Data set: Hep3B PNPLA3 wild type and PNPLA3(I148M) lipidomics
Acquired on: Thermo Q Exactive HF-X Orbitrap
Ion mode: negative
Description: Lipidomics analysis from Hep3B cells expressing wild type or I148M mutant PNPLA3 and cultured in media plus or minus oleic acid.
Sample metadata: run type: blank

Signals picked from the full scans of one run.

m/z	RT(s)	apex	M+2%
248.9725	1255	2.9e5	-
663.6665	1258	2.4e5	-
636.6386	1258	1.3e5	-
226.9782	1259	7.9e5	-
664.6699	1263	1.3e5	-
711.6875	1264	8.3e4	-
650.6542	1267	1.6e5	-
649.6509	1271	3.1e5	-
248.9725	1272	2.7e5	-
739.7187	1272	8.0e4	-
248.9603	1276	1.0e7	-
228.9055	1276	4.3e5	-
715.6136	1283	8.4e4	-
248.9725	1287	2.8e5	-
719.7287	1287	1.5e5	-
521.9132	1296	1.0e5	-
473.2826	1296	7.7e4	-
677.6820	1299	2.6e5	-
637.5898	1299	9.5e4	-
691.6975	1305	1.9e5	-
789.8072	1313	9.2e4	-
385.9389	1314	1.1e5	-
274.9769	1315	1.8e5	-
775.7911	1315	1.0e5	-
214.2337	1315	9.2e4	-
496.4819	1318	8.7e4	-
747.7600	1319	1.0e5	-
267.0099	1319	8.5e4	-
402.9847	1319	8.0e4	-
705.7133	1320	1.8e5	-
536.8842	1320	8.2e4	-
733.7444	1323	1.4e5	-
695.6561	1323	1.1e5	-
524.5131	1323	8.0e4	-
384.9354	1325	1.4e6	-
520.9101	1325	1.1e6	-
582.5307	1325	1.3e5	-
329.0326	1326	4.0e5	-
723.6863	1327	9.3e4	-
656.8854	1328	1.1e5	-
250.9645	1329	1.1e5	-
306.9192	1329	8.0e4	-
702.5875	1330	1.6e5	-
720.7325	1330	8.9e4	-
248.9725	1337	2.5e5	-
734.7485	1337	8.9e4	-
761.7757	1338	1.3e5	-
411.3845	1339	1.3e5	-
293.1759	1340	2.3e5	-
481.3324	1345	8.4e4	-
748.6189	1345	8.2e4	-
248.9725	1358	2.1e5	-
455.4107	1359	8.6e4	-
725.6419	1364	5.8e5	-
731.6225	1365	2.7e5	-
214.2307	1367	9.0e4	-
248.9725	1368	2.1e5	-
271.0160	1368	3.3e5	-
726.6452	1368	3.0e5	-
640.5956	1370	9.4e4	-
214.2348	1381	7.8e4	-
468.4503	1384	1.1e5	-
334.9973	1384	8.5e4	-
710.6496	1390	1.5e5	-
714.6240	1393	1.0e5	-
701.5843	1394	3.4e5	-
248.9725	1394	2.4e5	-
667.6251	1396	1.5e5	-
727.6478	1396	8.9e4	-
639.5937	1399	1.8e5	-
425.4002	1403	2.2e5	-
713.6204	1406	1.8e5	-
813.5980	1408	9.4e5	-
794.6327	1408	1.3e5	-
510.4973	1410	1.2e5	-
556.5019	1414	2.1e5	-
727.6005	1418	1.2e5	-
799.6096	1421	1.2e5	-
528.4701	1422	2.5e5	-
485.4198	1422	1.4e5	-
248.9725	1423	2.2e5	-
729.6158	1427	1.8e6	-
214.2319	1427	8.8e4	-
814.6014	1428	4.9e5	-
453.4314	1428	2.8e5	-
440.4191	1428	1.0e5	-
513.4518	1430	1.5e5	-
736.5854	1433	1.6e5	-
709.6463	1437	2.9e5	-
815.6043	1437	1.4e5	-
511.4733	1437	8.4e4	-
248.9725	1438	1.9e5	-
777.6341	1438	1.0e5	-
762.6011	1442	2.1e5	-
744.5987	1443	1.1e5	-
214.2302	1443	9.2e4	-
454.4349	1444	1.1e5	-
244.9005	1449	2.1e5	-
745.6107	1450	2.1e6	-
439.4157	1452	2.6e5	-
668.6266	1453	7.7e4	-
730.6191	1454	9.0e5	-
467.4469	1456	2.8e5	-
214.2280	1457	8.6e4	-
611.5623	1458	2.7e5	-
499.4356	1461	4.2e5	-
798.6062	1461	3.6e5	-
527.4670	1462	6.5e5	-
457.3884	1463	9.3e4	-
488.9628	1463	7.7e4	-
397.3687	1464	1.7e5	-
1095.8532	1464	1.2e5	-
481.4627	1465	3.1e5	-
737.5808	1465	1.3e5	-
214.2308	1466	8.1e4	-
500.4388	1472	1.6e5	-
860.5906	1473	2.6e5	-
248.9725	1473	2.1e5	-
769.5704	1473	1.2e5	-
231.9855	1475	9.1e4	-
735.5820	1475	2.8e5	-
483.4420	1475	1.0e5	-
1012.8749	1475	8.1e4	-
214.2282	1475	7.5e4	-
746.6139	1476	1.1e6	-
212.9105	1477	5.3e5	-
555.4988	1477	4.6e5	-
504.9365	1477	3.0e5	-
541.4845	1477	1.3e5	-
811.5822	1477	8.6e4	-
743.5956	1478	1.9e5	-
583.5307	1479	3.7e5	-
471.4042	1479	8.8e4	-
612.5651	1480	1.3e5	-
482.4661	1482	1.2e5	-
569.5152	1483	9.4e4	-
584.5337	1485	1.6e5	-
757.6467	1485	8.9e4	-
839.6187	1489	1.0e5	-
367.9606	1490	7.7e4	-
859.5878	1490	4.0e5	-
763.6048	1490	1.2e5	-
1096.8568	1490	9.1e4	-
797.6027	1492	6.4e5	-
793.6294	1492	2.5e5	-
232.9864	1494	9.1e5	-
368.9615	1494	6.8e5	-
861.5926	1494	1.0e5	-
248.9726	1495	2.2e5	-
657.4747	1496	7.9e4	-
352.9878	1497	2.2e5	-
214.2283	1498	8.4e4	-
283.9454	1498	7.6e4	-
231.9314	1499	2.2e6	-
299.9190	1499	5.5e5	-
232.9304	1499	2.4e5	-
348.9543	1499	1.4e5	-
229.9370	1499	1.0e5	-
843.5927	1500	2.9e5	24
236.9300	1501	4.2e5	-
204.9399	1501	3.5e5	-
233.9302	1501	3.2e5	-
234.9292	1501	2.9e5	-
230.9314	1501	2.4e5	-
202.9391	1501	2.0e5	-
206.9421	1501	1.4e5	-
203.9405	1501	1.3e5	-
235.9306	1501	8.5e4	-
300.9742	1502	3.4e5	-
238.9319	1502	2.3e5	-
656.8854	1502	2.1e5	-
436.9490	1502	2.0e5	-
288.1399	1502	1.6e5	-
572.9240	1502	1.5e5	-
724.8729	1502	1.5e5	-
640.9118	1502	9.1e4	-
792.8602	1502	9.0e4	-
316.9478	1503	2.1e6	-
452.9227	1503	7.2e5	-
202.9284	1503	4.6e5	-
332.9219	1503	4.4e5	-
588.8975	1503	4.0e5	-
264.9344	1503	3.7e5	-
400.9092	1503	3.6e5	-
367.9066	1503	3.2e5	-
468.8965	1503	3.1e5	-
446.9055	1503	3.1e5	-
430.9284	1503	2.5e5	-
536.8841	1503	2.2e5	-
514.8927	1503	2.1e5	-
604.8716	1503	1.9e5	-
582.8801	1503	1.8e5	-
435.8939	1503	1.6e5	-
498.9165	1503	1.5e5	-
566.9037	1503	1.4e5	-
672.8593	1503	1.2e5	-
650.8678	1503	1.1e5	-
634.8916	1503	9.8e4	-
740.8471	1503	8.7e4	-
242.9434	1504	1.1e6	-
226.9657	1504	1.0e6	18
310.9311	1504	6.9e5	-
294.9531	1504	6.0e5	14
378.9183	1504	4.7e5	-
362.9411	1504	4.6e5	13
328.9037	1504	1.2e5	-
260.9163	1504	1.1e5	-
394.8922	1504	1.0e5	-
371.9010	1504	9.8e4	-
396.8909	1504	8.6e4	-
462.8796	1504	7.7e4	-
288.9366	1505	2.8e5	11
272.9592	1505	1.4e5	-
362.8757	1505	1.2e5	-
356.9240	1505	1.1e5	-
245.9835	1505	8.5e4	-
235.9259	1508	2.6e6	-
249.9780	1508	1.1e6	-
222.8779	1508	5.6e5	-
225.8970	1508	5.2e5	-
352.8538	1508	4.3e5	-
220.8772	1508	3.8e5	-
219.8783	1508	3.5e5	-
216.8793	1508	3.2e5	-
348.8592	1508	2.3e5	-
224.8800	1508	2.3e5	-
221.8785	1508	2.0e5	-
218.8776	1508	1.9e5	-
239.9492	1508	1.7e5	-
557.8338	1508	1.6e5	-
390.8708	1508	1.6e5	11
227.8941	1508	1.5e5	-
303.9134	1508	1.5e5	-
215.8682	1508	1.3e5	-
660.7100	1508	1.3e5	-
469.7811	1508	1.2e5	-
317.9656	1508	1.1e5	-
207.9308	1508	1.0e5	-
539.7873	1508	8.5e4	-
217.8653	1508	8.2e4	-
203.0597	1509	2.0e5	-
372.9016	1510	1.2e5	-
210.8837	1511	5.6e5	73
304.9141	1512	6.3e5	-
232.7637	1512	1.9e5	-
234.7612	1512	1.3e5	-
230.7661	1512	1.1e5	-
210.8972	1512	7.8e4	-
434.8719	1513	7.5e4	-
322.8868	1514	1.1e5	-
242.9943	1517	8.6e4	-
485.0000	1519	2.3e5	38
241.9961	1519	1.9e5	-
